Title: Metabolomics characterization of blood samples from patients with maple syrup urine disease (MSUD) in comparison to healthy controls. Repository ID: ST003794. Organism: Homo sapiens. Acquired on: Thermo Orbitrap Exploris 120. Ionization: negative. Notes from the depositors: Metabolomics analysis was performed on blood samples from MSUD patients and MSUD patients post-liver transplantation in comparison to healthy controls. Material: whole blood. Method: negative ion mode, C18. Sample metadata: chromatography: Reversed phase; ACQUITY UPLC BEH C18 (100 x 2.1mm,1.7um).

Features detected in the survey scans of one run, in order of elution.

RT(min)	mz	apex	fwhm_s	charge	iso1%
0.62	216.919	1.2e6	6	-	-
0.62	587.029	7.8e5	10	-	-
0.62	686.014	5.0e5	10	-	-
0.62	166.860	3.3e5	2	-	-
0.63	628.055	3.1e6	10	-	-
0.63	164.835	1.9e6	14	-	-
0.63	644.029	9.3e5	11	-	-
0.63	154.918	6.8e5	7	-	-
0.63	158.846	5.7e5	6	-	-
0.63	206.938	4.1e5	16	-	-
0.64	201.801	1.0e6	6	-	-
0.64	184.944	6.9e5	10	-	-
0.64	338.988	6.2e5	10	-	-
0.64	154.915	3.4e5	7	-	-
0.64	138.920	3.2e5	8	-	-
0.64	192.969	3.5e5	2	-	-
0.65	402.969	3.3e5	4	-	-
0.65	287.958	3.0e5	3	-	-
0.66	426.022	2.8e6	10	1	12
0.66	566.050	9.3e5	11	1	31
0.66	182.947	8.4e5	9	-	-
0.66	266.942	5.6e5	17	-	-
0.66	104.953	3.3e5	5	-	-
0.67	603.003	5.1e5	6	-	-
0.67	244.968	5.0e5	6	-	-
0.67	622.990	4.5e5	15	-	-
0.67	220.915	2.9e5	9	-	-
0.68	421.005	7.5e5	9	-	-
0.68	604.069	7.2e5	9	-	-
0.68	192.975	6.8e5	15	-	-
0.68	258.997	5.9e5	12	-	-
0.68	171.946	5.5e5	16	-	-
0.68	238.999	5.3e5	10	-	-
0.68	194.973	3.8e5	10	-	-
0.68	304.989	3.5e5	6	-	-
0.68	396.960	3.3e5	4	-	-
0.68	435.041	3.1e5	3	-	-
0.68	345.010	3.1e5	2	-	-
0.68	442.017	6.1e5	6	-	-
0.68	96.972	3.9e5	5	-	-
0.68	282.916	3.6e5	4	-	-
0.68	96.977	2.9e5	12	-	-
0.69	155.009	5.2e5	5	-	-
0.69	148.967	3.9e5	14	-	-
0.69	306.066	2.9e5	5	-	-
0.70	613.139	1.1e6	3	-	-
0.70	159.859	6.2e5	11	-	-
0.70	616.982	6.1e5	12	-	-
0.70	188.949	3.3e5	7	-	-
0.71	196.894	3.9e5	8	-	-
0.71	201.025	3.2e5	9	-	-
0.72	237.002	1.1e6	10	-	-
0.72	157.862	1.0e6	12	-	-
0.72	742.068	1.0e6	3	-	-
0.72	146.970	7.6e5	15	-	-
0.72	620.020	6.3e5	3	-	-
0.72	122.893	5.3e5	7	-	-
0.72	213.889	1.6e6	11	-	-
0.72	215.886	1.1e6	10	-	-
0.73	322.044	2.4e6	8	-	-
0.73	601.008	1.4e6	14	1	30
0.73	224.957	1.3e6	13	-	-
0.73	208.974	8.0e5	10	-	-
0.73	588.074	5.8e5	5	-	-
0.73	404.014	5.0e5	3	-	-
0.73	134.046	4.0e5	12	-	-
0.74	243.968	3.4e6	12	-	-
0.74	228.098	3.1e5	3	-	-
0.75	347.040	2.2e6	3	-	-
0.75	384.032	1.4e6	4	-	-
0.75	291.057	8.6e5	8	-	-
0.75	482.009	7.8e5	3	-	-
0.75	231.967	5.0e5	8	-	-
0.75	638.964	4.3e5	11	-	-
0.75	114.933	4.2e5	11	-	-
0.75	441.991	4.1e5	2	-	-
0.75	217.119	3.1e5	4	-	-
0.76	186.045	3.8e6	10	1	9
0.76	179.055	3.1e6	8	-	-
0.76	420.009	1.0e6	4	-	-
0.76	401.990	7.6e5	5	-	-
0.76	231.999	7.6e5	4	-	-
0.76	247.031	6.5e5	8	-	-
0.76	293.999	4.5e5	6	-	-
0.76	89.245	4.4e5	3	-	-
0.76	400.006	4.2e5	4	-	-
0.76	88.802	3.8e5	5	-	-
0.76	435.983	3.7e5	2	-	-
0.76	299.002	3.6e5	11	-	-
0.76	253.981	3.6e5	5	-	-
0.76	233.996	2.9e5	4	-	-
0.76	344.032	2.6e6	5	-	-
0.76	272.090	2.4e6	11	-	-
0.76	217.012	2.3e6	9	-	-
0.76	99.925	1.5e6	11	-	-
0.76	115.020	6.1e5	4	-	-
0.76	463.991	4.2e5	5	-	-
0.76	254.078	3.0e5	5	-	-
0.77	162.956	3.1e6	15	-	-
0.77	225.062	1.2e6	10	-	-
